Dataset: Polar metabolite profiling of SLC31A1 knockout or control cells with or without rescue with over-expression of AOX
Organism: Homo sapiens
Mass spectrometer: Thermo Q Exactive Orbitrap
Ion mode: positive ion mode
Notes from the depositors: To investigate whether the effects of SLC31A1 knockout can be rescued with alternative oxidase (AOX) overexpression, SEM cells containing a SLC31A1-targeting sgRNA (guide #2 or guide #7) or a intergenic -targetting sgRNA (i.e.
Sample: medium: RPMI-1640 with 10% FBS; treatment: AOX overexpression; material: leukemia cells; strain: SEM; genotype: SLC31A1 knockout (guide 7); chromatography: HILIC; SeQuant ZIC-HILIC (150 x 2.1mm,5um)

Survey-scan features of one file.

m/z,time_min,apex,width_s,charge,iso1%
192.138,4.44,3.1e4,10,-,-
187.181,4.47,1.7e5,16,-,-
836.605,4.47,4.1e4,40,-,-
735.568,4.47,4.1e4,12,-,-
768.581,4.49,4.3e4,28,-,-
744.586,4.49,3.9e4,12,-,-
403.304,4.49,3.1e4,10,-,-
797.618,4.49,3.0e4,18,-,-
80.049,4.52,3.6e4,7,-,-
166.071,4.52,3.5e4,12,-,-
114.055,4.52,3.5e4,38,-,-
142.123,4.52,2.8e4,10,-,-
262.092,4.54,1.6e5,31,-,-
264.078,4.54,5.9e4,24,-,-
176.071,4.54,5.9e4,19,-,-
546.030,4.54,5.1e4,58,-,-
413.787,4.54,5.0e4,15,-,-
175.090,4.54,3.9e4,56,-,-
545.037,4.57,1.2e5,68,-,-
185.085,4.57,6.7e4,40,-,-
127.050,4.57,3.6e4,28,-,-
200.165,4.57,3.1e4,28,-,-
103.054,4.59,4.0e4,21,-,-
344.227,4.59,2.7e4,16,-,-
185.101,4.62,6.2e4,35,-,-
90.055,4.62,3.3e4,12,-,-
111.081,4.64,1.1e5,21,-,-
217.140,4.64,8.1e4,31,-,-
154.098,4.64,7.9e4,25,-,-
185.083,4.64,6.7e4,43,-,-
414.226,4.64,6.3e4,12,-,-
158.090,4.64,5.5e4,24,-,-
140.079,4.64,5.2e4,25,-,-
128.101,4.66,2.9e5,25,-,-
118.065,4.66,9.9e4,30,-,-
152.107,4.66,5.7e4,25,-,-
179.064,4.66,4.2e4,34,-,-
178.118,4.66,4.0e4,21,-,-
295.139,4.66,3.9e4,18,-,-
136.039,4.66,3.3e4,13,-,-
122.060,4.66,3.3e4,10,-,-
126.074,4.66,3.3e4,19,-,-
125.066,4.66,3.0e4,21,-,-
446.111,4.66,2.8e4,9,-,-
187.108,4.69,1.4e5,44,-,-
199.117,4.69,5.1e4,34,-,-
501.002,4.69,3.6e4,28,-,-
85.028,4.69,3.3e4,30,-,-
176.121,4.71,4.8e4,19,-,-
131.049,4.71,3.9e4,16,-,-
173.038,4.71,3.8e4,15,-,-
129.110,4.71,3.0e4,9,-,-
250.138,4.71,2.8e4,21,-,-
172.097,4.71,2.7e4,21,-,-
202.091,4.74,1.2e5,47,-,-
536.166,4.74,3.4e4,15,-,-
175.116,4.74,2.8e4,25,-,-
355.113,4.74,2.7e4,9,-,-
273.119,4.76,7.2e4,22,-,-
128.107,4.76,3.1e4,15,-,-
94.065,4.79,3.3e4,16,-,-
119.060,4.81,3.4e4,10,-,-
184.097,4.84,6.8e4,83,-,-
147.055,4.84,3.5e4,24,-,-
200.165,4.84,3.1e4,19,-,-
222.032,4.84,3.0e4,21,-,-
198.055,4.84,2.9e4,18,-,-
178.035,4.84,2.7e4,22,-,-
414.225,4.86,6.7e4,18,-,-
270.103,4.86,3.9e4,16,-,-
294.108,4.86,3.5e4,27,-,-
338.097,4.86,3.2e4,13,-,-
160.133,4.86,2.9e4,22,-,-
367.004,4.86,2.9e4,7,-,-
403.303,4.86,2.9e4,19,-,-
144.175,4.86,2.8e4,7,-,-
295.092,4.86,2.8e4,10,-,-
350.985,4.89,3.6e4,32,-,-
195.088,4.89,2.9e4,43,-,-
222.122,4.89,2.7e4,15,-,-
89.995,4.94,2.0e5,38,-,-
379.971,4.94,1.2e5,53,-,-
418.007,4.94,8.7e4,34,-,-
196.126,4.94,3.9e4,18,-,-
414.058,4.94,3.6e4,22,-,-
240.087,4.96,6.2e4,31,-,-
414.050,4.96,5.4e4,41,-,-
413.951,4.96,4.4e4,13,-,-
295.211,4.96,3.4e4,16,-,-
294.227,4.96,2.9e4,16,-,-
152.016,4.96,2.8e4,13,-,-
413.779,4.98,7.6e4,24,-,-
90.218,4.98,7.6e4,22,-,-
842.943,4.98,4.3e4,28,-,-
90.219,4.98,4.0e4,35,-,-
304.299,4.98,3.2e4,21,-,-
90.108,5.01,2.2e5,22,-,-
410.939,5.01,1.2e5,28,-,-
103.500,5.01,8.4e4,68,-,-
380.963,5.01,7.8e4,24,-,-
